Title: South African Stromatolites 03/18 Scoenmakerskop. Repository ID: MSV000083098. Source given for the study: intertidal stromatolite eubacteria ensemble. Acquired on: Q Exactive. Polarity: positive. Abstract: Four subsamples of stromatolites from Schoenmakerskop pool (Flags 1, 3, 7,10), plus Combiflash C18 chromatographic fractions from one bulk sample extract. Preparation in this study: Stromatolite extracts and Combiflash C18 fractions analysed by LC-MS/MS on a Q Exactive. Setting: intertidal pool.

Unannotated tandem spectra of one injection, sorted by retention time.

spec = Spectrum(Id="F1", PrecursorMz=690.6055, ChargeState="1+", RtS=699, mz=[457.2736, 603.5333, 616.5649, 619.8197, 690.6028], ab=[2, 100, 44, 2, 23])

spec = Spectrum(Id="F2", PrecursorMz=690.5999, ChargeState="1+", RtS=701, mz=[106.9581, 109.0653, 138.0582, 276.2865, 393.8202, 603.5329, 616.5649, 646.6074, 690.6050], ab=[1, 1, 1, 1, 1, 100, 47, 2, 21])

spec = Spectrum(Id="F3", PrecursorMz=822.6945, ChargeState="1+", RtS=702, mz=[144.1022, 162.1129, 236.1495, 395.3166, 438.3956, 482.3850, 500.3952, 764.6401, 803.6910], ab=[10, 2, 47, 1, 1, 22, 35, 100, 1])

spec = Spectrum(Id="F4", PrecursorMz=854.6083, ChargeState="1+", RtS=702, mz=[85.0285, 91.9044, 113.0601, 187.8505, 305.9419, 417.2979, 419.3097, 430.3310, 699.5539, 712.5863, 786.6219], ab=[4, 5, 8, 2, 2, 10, 3, 4, 99, 21, 100])

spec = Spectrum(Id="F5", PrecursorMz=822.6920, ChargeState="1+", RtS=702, mz=[81.0705, 83.0859, 91.9052, 144.1020, 162.1126, 236.1496, 438.3946, 482.3171, 482.3848, 500.3948, 764.6403], ab=[1, 1, 2, 8, 2, 53, 2, 2, 22, 38, 100])

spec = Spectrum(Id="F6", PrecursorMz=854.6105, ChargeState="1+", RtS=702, mz=[84.9819, 85.0285, 91.9037, 113.0599, 248.9325, 278.6917, 333.0594, 333.9747, 417.2989, 507.5059, 554.0965, 699.5546, 712.5853, 786.6224], ab=[2, 4, 4, 7, 2, 2, 2, 2, 9, 2, 2, 100, 16, 90])

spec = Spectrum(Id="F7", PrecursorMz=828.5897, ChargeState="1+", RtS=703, mz=[79.9242, 88.1019, 113.0598, 369.2983, 391.2840, 417.3011, 673.5388, 678.8835, 686.5723, 730.8103, 760.6071], ab=[3, 3, 7, 3, 5, 7, 100, 4, 18, 4, 90])

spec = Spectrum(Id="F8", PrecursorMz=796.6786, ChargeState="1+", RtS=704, mz=[75.0205, 91.9052, 120.9453, 126.0355, 144.1023, 162.1129, 236.1496, 256.9396, 438.3939, 456.3685, 474.3785, 482.3838, 500.3936, 738.6248, 756.6033], ab=[1, 3, 1, 2, 6, 3, 48, 2, 2, 7, 17, 13, 20, 100, 2])

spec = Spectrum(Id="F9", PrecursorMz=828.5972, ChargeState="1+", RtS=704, mz=[91.9046, 92.9764, 113.0598, 270.9829, 312.8843, 391.2796, 571.8973, 673.5391, 686.5683, 760.6071, 788.5693], ab=[6, 3, 8, 3, 4, 7, 4, 100, 21, 94, 5])

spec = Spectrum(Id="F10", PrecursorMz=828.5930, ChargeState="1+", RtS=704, mz=[85.0287, 119.9994, 250.0563, 287.0714, 391.2840, 417.2994, 673.5391, 686.5708, 760.6064, 768.3975], ab=[4, 3, 5, 4, 6, 6, 96, 24, 100, 5])

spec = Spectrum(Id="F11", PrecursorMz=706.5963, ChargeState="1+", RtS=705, mz=[87.0545, 91.9019, 91.9066, 156.1081, 327.0782, 383.1421, 439.2031, 495.2655, 546.9976, 551.3278, 607.3928, 619.5285, 632.5602, 634.3480, 663.4565, 706.5930], ab=[3, 3, 4, 4, 7, 21, 37, 57, 4, 29, 38, 100, 42, 4, 18, 60])

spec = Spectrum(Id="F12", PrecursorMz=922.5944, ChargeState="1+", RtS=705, mz=[91.9049, 96.8974, 417.2978, 425.4351, 688.0207, 699.5540, 712.5843, 786.6222], ab=[9, 5, 6, 6, 6, 89, 20, 100])

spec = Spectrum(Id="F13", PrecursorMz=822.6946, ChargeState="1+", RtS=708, mz=[144.1021, 162.1125, 218.1386, 236.1496, 258.2415, 303.2655, 438.3949, 482.3845, 500.3953, 517.6126, 754.5801, 764.6405], ab=[11, 3, 1, 52, 1, 1, 1, 24, 40, 1, 2, 100])

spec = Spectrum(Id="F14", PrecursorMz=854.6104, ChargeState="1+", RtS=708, mz=[83.0239, 91.9045, 113.0598, 151.0142, 233.2460, 288.1192, 395.3181, 417.3004, 419.3141, 430.3292, 699.5542, 712.5853, 786.6222], ab=[2, 3, 7, 2, 2, 2, 3, 12, 3, 3, 97, 16, 100])

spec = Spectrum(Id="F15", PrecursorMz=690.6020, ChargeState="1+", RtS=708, mz=[91.9053, 200.0000, 204.1096, 219.0822, 603.5327, 616.5646, 621.3329, 646.6072, 690.6029], ab=[4, 1, 2, 1, 100, 46, 1, 1, 25])

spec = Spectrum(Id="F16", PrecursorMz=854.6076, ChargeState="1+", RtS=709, mz=[85.0286, 113.0599, 417.2979, 536.0806, 621.0679, 699.5543, 712.5915, 753.0226, 786.6215], ab=[4, 5, 10, 3, 3, 94, 19, 3, 100])

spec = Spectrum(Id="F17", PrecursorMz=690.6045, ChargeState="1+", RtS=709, mz=[90.8962, 91.9013, 91.9062, 523.5804, 603.5328, 616.5636, 646.6160, 690.6025], ab=[1, 1, 1, 1, 100, 43, 2, 23])

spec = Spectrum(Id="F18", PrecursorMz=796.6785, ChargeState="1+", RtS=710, mz=[82.1097, 91.9037, 144.1017, 162.1124, 206.9654, 231.1978, 236.1495, 264.9888, 376.8100, 456.3696, 474.3785, 482.3830, 500.3946, 564.4865, 738.6243, 768.8132], ab=[2, 3, 10, 3, 2, 2, 54, 2, 2, 8, 16, 10, 20, 2, 100, 2])

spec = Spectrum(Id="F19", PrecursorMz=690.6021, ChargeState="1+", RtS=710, mz=[444.8293, 488.0009, 603.5330, 616.5637, 646.6090, 666.0830, 690.6022], ab=[1, 1, 100, 46, 2, 1, 25])

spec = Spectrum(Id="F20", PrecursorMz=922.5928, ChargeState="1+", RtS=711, mz=[87.9641, 121.8855, 395.3183, 417.2992, 526.1696, 606.8096, 699.5533, 712.5829, 754.2753, 786.6258], ab=[5, 6, 10, 14, 7, 7, 97, 17, 7, 100])

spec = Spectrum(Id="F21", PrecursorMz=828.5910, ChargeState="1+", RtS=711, mz=[93.8610, 113.0598, 212.8419, 369.1579, 391.2819, 673.5386, 686.5739, 760.6070, 778.4672], ab=[4, 9, 4, 4, 6, 100, 25, 94, 5])

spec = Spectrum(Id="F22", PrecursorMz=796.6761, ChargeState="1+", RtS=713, mz=[91.9070, 137.1356, 144.1013, 200.1283, 236.1496, 411.5034, 453.7782, 456.3673, 474.3789, 482.3847, 488.4002, 500.3951, 738.6248], ab=[1, 2, 8, 2, 49, 2, 2, 12, 13, 9, 2, 20, 100])

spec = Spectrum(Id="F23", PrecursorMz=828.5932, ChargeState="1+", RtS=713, mz=[113.0600, 162.8016, 281.1856, 332.2731, 391.2822, 557.7938, 577.8597, 617.5416, 627.9553, 673.4343, 673.5396, 686.5740, 686.6843, 760.6084, 790.6415], ab=[7, 4, 4, 4, 6, 4, 4, 5, 4, 8, 100, 18, 4, 96, 4])

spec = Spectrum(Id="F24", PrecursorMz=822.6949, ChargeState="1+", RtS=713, mz=[91.9046, 144.1021, 162.1125, 236.1496, 482.3848, 500.3953, 754.5873, 764.6404], ab=[2, 8, 2, 50, 21, 37, 1, 100])

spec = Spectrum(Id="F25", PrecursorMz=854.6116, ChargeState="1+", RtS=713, mz=[85.0282, 113.0597, 124.8709, 139.9628, 225.9461, 299.9886, 395.3148, 417.2975, 419.3156, 430.3302, 468.0707, 699.5546, 712.5862, 786.6224], ab=[2, 4, 2, 2, 2, 2, 6, 10, 3, 4, 2, 89, 15, 100])

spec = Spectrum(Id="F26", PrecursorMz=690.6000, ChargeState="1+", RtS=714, mz=[333.1126, 352.0051, 603.5327, 616.5645, 616.6663, 646.6147, 690.6033], ab=[1, 1, 100, 46, 2, 2, 23])

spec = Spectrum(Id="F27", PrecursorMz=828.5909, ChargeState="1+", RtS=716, mz=[113.0597, 391.2831, 435.3027, 446.3622, 537.8160, 673.5374, 686.5690, 760.6059], ab=[8, 6, 5, 5, 4, 100, 19, 99])

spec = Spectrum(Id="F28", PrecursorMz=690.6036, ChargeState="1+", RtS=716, mz=[91.9059, 129.1394, 139.8319, 388.2832, 396.6596, 409.7284, 552.6466, 603.5333, 616.5640, 624.1738, 690.6025], ab=[2, 1, 1, 1, 1, 1, 1, 100, 45, 2, 20])

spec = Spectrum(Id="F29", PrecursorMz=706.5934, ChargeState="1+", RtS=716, mz=[179.1427, 236.1489, 319.1959, 619.5281, 632.5585, 706.5947], ab=[4, 4, 5, 100, 42, 60])

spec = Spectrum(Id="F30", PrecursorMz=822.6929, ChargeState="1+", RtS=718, mz=[91.9043, 144.1020, 162.1129, 182.8335, 236.1495, 438.3959, 482.3851, 500.3187, 500.3945, 764.6404], ab=[2, 7, 2, 1, 52, 1, 20, 2, 37, 100])

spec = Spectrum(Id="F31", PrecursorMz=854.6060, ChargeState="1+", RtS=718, mz=[85.0284, 91.9040, 97.9611, 113.0601, 221.2032, 270.1473, 325.0114, 417.2976, 555.7106, 699.5550, 712.5887, 786.6220], ab=[2, 2, 2, 5, 2, 2, 2, 13, 3, 88, 17, 100])

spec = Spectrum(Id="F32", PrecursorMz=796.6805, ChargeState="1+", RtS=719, mz=[91.9009, 91.9057, 144.1020, 196.1919, 236.1496, 456.3682, 466.8439, 474.3788, 482.3845, 500.3952, 738.6245, 775.6099], ab=[1, 2, 8, 2, 52, 9, 2, 16, 10, 23, 100, 2])

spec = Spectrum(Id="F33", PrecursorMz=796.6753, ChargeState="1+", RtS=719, mz=[91.9062, 140.1525, 144.1019, 162.1122, 170.8478, 236.1496, 307.7837, 373.4464, 456.3688, 474.3792, 482.3849, 500.3960, 612.7945, 738.6242, 794.7068], ab=[3, 2, 8, 3, 2, 48, 2, 2, 8, 17, 11, 19, 2, 100, 2])

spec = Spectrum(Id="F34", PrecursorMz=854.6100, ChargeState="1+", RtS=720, mz=[113.0601, 152.8251, 395.3170, 417.2985, 421.1100, 446.3618, 699.4288, 699.5532, 712.5861, 786.6232], ab=[7, 2, 3, 8, 3, 2, 3, 86, 16, 100])

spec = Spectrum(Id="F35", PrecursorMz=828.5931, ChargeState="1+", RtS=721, mz=[86.0030, 91.1211, 91.9033, 113.0598, 305.2236, 315.3285, 391.2845, 434.3555, 468.0229, 673.5374, 686.5684, 760.6069], ab=[4, 4, 8, 6, 5, 5, 7, 6, 5, 89, 16, 100])

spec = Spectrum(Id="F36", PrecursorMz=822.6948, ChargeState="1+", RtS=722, mz=[113.0597, 144.1022, 162.1129, 200.1283, 236.1496, 482.3840, 500.3955, 764.6404], ab=[1, 11, 2, 1, 54, 24, 38, 100])

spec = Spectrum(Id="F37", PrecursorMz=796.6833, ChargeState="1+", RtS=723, mz=[83.1173, 91.9030, 96.8924, 144.1016, 221.2516, 236.1495, 307.0728, 339.0400, 437.3253, 456.3677, 474.3786, 482.3860, 500.3950, 612.8938, 738.6245], ab=[1, 2, 1, 9, 2, 47, 2, 2, 2, 8, 13, 10, 23, 2, 100])

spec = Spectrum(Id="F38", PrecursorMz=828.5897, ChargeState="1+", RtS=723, mz=[76.9507, 113.0602, 281.0143, 391.2830, 673.5380, 686.5704, 760.6068], ab=[4, 6, 5, 9, 100, 12, 93])

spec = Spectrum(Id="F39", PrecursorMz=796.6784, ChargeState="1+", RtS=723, mz=[91.9018, 91.9066, 93.0770, 144.1020, 162.1121, 236.1496, 346.9356, 456.3679, 474.3795, 482.3835, 500.3946, 578.1642, 605.2155, 738.6244], ab=[2, 2, 2, 9, 2, 51, 2, 8, 15, 12, 22, 2, 2, 100])

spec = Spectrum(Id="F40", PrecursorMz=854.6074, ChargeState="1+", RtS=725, mz=[85.0286, 91.9063, 93.9727, 113.0597, 185.2137, 279.7545, 352.3002, 417.2991, 419.3144, 699.5542, 712.5875, 786.6214], ab=[3, 5, 2, 6, 3, 2, 3, 15, 4, 100, 16, 94])
